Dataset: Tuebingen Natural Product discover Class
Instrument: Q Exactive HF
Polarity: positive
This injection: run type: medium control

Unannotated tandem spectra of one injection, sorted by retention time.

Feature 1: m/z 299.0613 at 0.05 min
#Product m/z;rel_int
54.986;0.042
73.047;0.120
91.058;0.244
93.054;0.054
157.020;0.049
223.036;0.097
267.018;0.086
268.997;0.307
283.048;0.162
285.028;1.000
299.064;0.080

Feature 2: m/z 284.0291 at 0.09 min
#Product m/z;rel_int
51.227;0.182
56.494;0.211
69.268;0.197
91.058;0.230
121.515;0.182
156.302;0.198
224.617;0.367
269.979;1.000
270.004;0.284

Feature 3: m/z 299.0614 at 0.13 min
#Product m/z;rel_int
73.047;0.114
91.058;0.244
93.055;0.114
196.196;0.048
223.042;0.111
223.063;0.056
225.042;0.065
226.752;0.060
227.040;0.117
268.996;0.403
283.050;0.110
285.028;1.000
299.060;0.112

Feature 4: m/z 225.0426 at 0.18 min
#Product m/z;rel_int
73.047;0.020
81.892;0.010
89.875;0.012
91.058;0.028
93.054;0.012
125.032;0.010
134.901;0.009
207.055;0.016
209.030;0.041
211.009;0.040
225.042;1.000

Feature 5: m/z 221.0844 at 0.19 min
#Product m/z;rel_int
57.070;0.018
69.071;0.013
73.047;0.417
75.026;0.015
91.058;1.000
93.037;0.019
109.068;0.014
109.101;0.019
111.080;0.030
119.085;0.014
121.065;0.020
133.102;0.011
137.096;0.013
139.086;0.014
153.090;0.020
175.148;0.013
193.159;0.020
206.161;0.012
221.085;0.106

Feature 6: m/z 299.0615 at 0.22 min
#Product m/z;rel_int
73.047;0.115
82.867;0.086
91.057;0.181
224.891;0.085
227.042;0.092
228.823;0.082
268.995;0.232
283.052;0.112
285.029;1.000
299.061;0.849

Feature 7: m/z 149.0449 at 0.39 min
#Product m/z;rel_int
51.937;0.180
60.023;0.172
73.047;0.634
75.027;0.216
91.058;1.000
93.037;0.386
97.008;0.243
121.028;0.618
149.044;0.621

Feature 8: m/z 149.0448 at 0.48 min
#Product m/z;rel_int
51.994;0.096
62.052;0.099
65.056;0.090
66.030;0.095
73.047;0.273
75.027;0.244
91.058;1.000
93.037;0.560
93.071;0.112
121.029;0.332
121.065;0.164
149.045;0.761

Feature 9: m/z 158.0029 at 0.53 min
#Product m/z;rel_int
53.039;0.011
72.081;0.045
78.998;0.077
95.049;0.020
97.008;0.341
105.045;0.011
106.992;0.241
113.060;0.048
116.071;0.014
125.003;1.000
130.065;0.016
148.018;0.022
158.003;0.011

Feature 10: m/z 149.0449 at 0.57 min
#Product m/z;rel_int
50.939;0.095
73.047;0.483
75.027;0.392
83.109;0.085
91.058;1.000
93.037;0.531
121.028;0.330
149.045;0.669

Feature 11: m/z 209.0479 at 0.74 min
#Product m/z;rel_int
55.036;0.143
161.170;0.155
203.938;0.724
209.047;1.000

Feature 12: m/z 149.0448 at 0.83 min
#Product m/z;rel_int
65.039;0.098
73.047;0.483
75.027;0.251
91.058;1.000
93.037;0.527
121.028;0.285
121.065;0.119
138.988;0.090
149.044;0.715

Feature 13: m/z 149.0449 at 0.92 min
#Product m/z;rel_int
73.047;0.539
75.027;0.325
91.058;1.000
93.037;0.610
115.970;0.183
121.028;0.456
121.038;0.101
121.065;0.110
149.045;0.722

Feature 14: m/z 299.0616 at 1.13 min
#Product m/z;rel_int
61.963;0.048
73.047;0.097
91.058;0.095
98.991;0.040
188.829;0.044
220.826;0.074
249.772;0.037
268.995;0.065
281.051;0.046
283.027;0.195
285.028;0.329
288.813;0.042
299.061;1.000

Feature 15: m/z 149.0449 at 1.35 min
#Product m/z;rel_int
53.045;0.066
65.039;0.111
73.048;0.344
75.027;0.275
91.058;1.000
93.037;0.463
99.940;0.066
115.970;0.109
121.028;0.260
121.039;0.082
149.045;0.570

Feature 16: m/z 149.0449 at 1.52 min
#Product m/z;rel_int
73.047;0.567
75.027;0.298
79.949;0.094
91.058;1.000
93.037;0.429
108.117;0.093
115.970;0.259
116.967;0.101
121.029;0.315
121.039;0.125
131.032;0.113
133.014;0.112
149.045;0.791

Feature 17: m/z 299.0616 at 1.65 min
#Product m/z;rel_int
56.916;0.049
73.047;0.069
89.986;0.050
91.058;0.088
184.848;0.062
220.810;0.097
268.892;0.057
268.998;0.113
283.029;0.153
285.027;0.435
299.062;1.000

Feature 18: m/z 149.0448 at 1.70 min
#Product m/z;rel_int
61.041;0.111
73.047;0.650
75.027;0.304
91.058;1.000
93.037;0.576
93.070;0.162
107.905;0.109
115.970;0.170
121.029;0.420
121.065;0.152
134.879;0.127
149.045;0.876

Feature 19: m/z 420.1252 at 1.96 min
#Product m/z;rel_int
71.086;0.038
71.888;0.029
78.092;0.032
124.867;0.031
149.022;0.053
206.258;0.033
218.852;0.193
255.065;0.357
256.068;0.976
257.070;0.666
257.100;0.052
258.042;0.054
258.074;1.000
274.717;0.032
303.325;0.058

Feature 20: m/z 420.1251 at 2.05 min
#Product m/z;rel_int
71.086;0.033
84.087;0.024
109.992;0.020
200.079;0.031
227.031;0.022
255.065;0.359
256.044;0.021
256.068;1.000
257.040;0.034
257.071;0.714
258.042;0.052
258.073;0.997
299.239;0.022
309.810;0.024

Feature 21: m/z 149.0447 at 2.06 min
#Product m/z;rel_int
65.039;0.152
73.047;0.532
75.027;0.254
91.058;1.000
93.037;0.522
115.970;0.116
121.029;0.508
149.045;0.698

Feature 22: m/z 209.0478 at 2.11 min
#Product m/z;rel_int
87.084;0.220
140.933;0.205
185.928;0.249
203.938;1.000
209.047;0.714

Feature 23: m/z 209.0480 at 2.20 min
#Product m/z;rel_int
123.902;0.153
135.117;0.170
185.927;0.160
203.938;1.000
209.049;0.476

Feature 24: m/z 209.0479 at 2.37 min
#Product m/z;rel_int
60.078;0.255
109.065;0.487
131.903;0.302
135.080;0.292
154.015;0.290
162.039;0.280
194.997;0.275
195.097;0.300
197.980;0.273
203.938;0.434
209.047;1.000

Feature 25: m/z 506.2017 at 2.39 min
#Product m/z;rel_int
57.071;0.120
74.097;1.000
271.060;0.558

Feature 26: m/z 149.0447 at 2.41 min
#Product m/z;rel_int
69.004;0.103
73.047;0.447
75.027;0.265
91.058;1.000
93.037;0.537
97.007;0.112
121.028;0.431
149.045;0.685

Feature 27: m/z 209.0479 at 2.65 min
#Product m/z;rel_int
78.949;0.190
95.086;0.221
135.022;0.254
185.927;0.311
203.938;1.000
209.047;0.600

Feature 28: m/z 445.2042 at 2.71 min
#Product m/z;rel_int
91.058;0.127
95.928;0.028
167.055;0.047
225.041;0.032
313.161;0.038
333.079;0.459
342.996;0.052
359.029;0.075
445.205;1.000

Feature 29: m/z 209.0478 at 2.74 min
#Product m/z;rel_int
74.956;0.484
107.086;0.484
121.065;0.491
125.096;0.565
135.081;0.440
163.075;0.617
177.053;0.459
196.192;0.418
203.938;1.000
209.047;0.866

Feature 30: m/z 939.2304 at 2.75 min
#Product m/z;rel_int
191.186;0.016
277.047;0.622
303.320;0.019
343.276;0.020
481.110;1.000
512.003;0.018

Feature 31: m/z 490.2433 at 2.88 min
#Product m/z;rel_int
57.071;0.100
65.920;0.016
74.097;1.000
83.879;0.016
219.891;0.062
285.075;0.084
286.078;0.172
292.837;0.019
362.811;0.019
462.888;0.020
462.961;0.025

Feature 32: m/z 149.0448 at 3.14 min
#Product m/z;rel_int
73.047;0.634
75.027;0.358
91.058;1.000
93.037;0.492
93.070;0.228
121.028;0.460
121.064;0.127
149.044;0.628

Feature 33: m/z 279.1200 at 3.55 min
#Product m/z;rel_int
67.055;0.193
70.065;0.063
81.070;0.212
95.086;0.153
109.102;0.066
149.023;0.070
204.071;0.146
204.779;0.057
237.050;0.145
279.120;1.000

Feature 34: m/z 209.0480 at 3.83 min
#Product m/z;rel_int
59.084;0.184
81.070;0.222
133.059;0.175
203.939;1.000
209.047;0.272

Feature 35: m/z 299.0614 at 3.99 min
#Product m/z;rel_int
57.976;0.119
91.057;0.130
94.081;0.122
174.982;0.159
229.763;0.172
243.100;0.177
284.068;1.000
285.029;0.359
299.061;0.544

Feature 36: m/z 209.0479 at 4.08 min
#Product m/z;rel_int
107.114;0.251
109.064;0.377
131.104;0.264
135.080;0.288
179.931;0.216
203.938;1.000
209.046;0.252

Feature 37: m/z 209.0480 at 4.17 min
#Product m/z;rel_int
203.938;1.000
204.125;0.344
209.047;0.365

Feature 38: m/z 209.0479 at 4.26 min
#Product m/z;rel_int
67.055;0.272
82.898;0.264
107.086;0.295
149.132;0.289
185.927;0.281
203.938;1.000
209.048;0.447

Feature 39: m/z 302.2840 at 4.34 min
#Product m/z;rel_int
58.066;0.407
91.055;1.000
138.899;0.038
210.222;0.412
231.916;0.036
302.283;0.977

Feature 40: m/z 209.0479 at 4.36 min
#Product m/z;rel_int
103.536;0.324
130.223;0.341
154.212;0.268
162.230;0.306
172.289;0.309
203.938;1.000
209.049;0.622
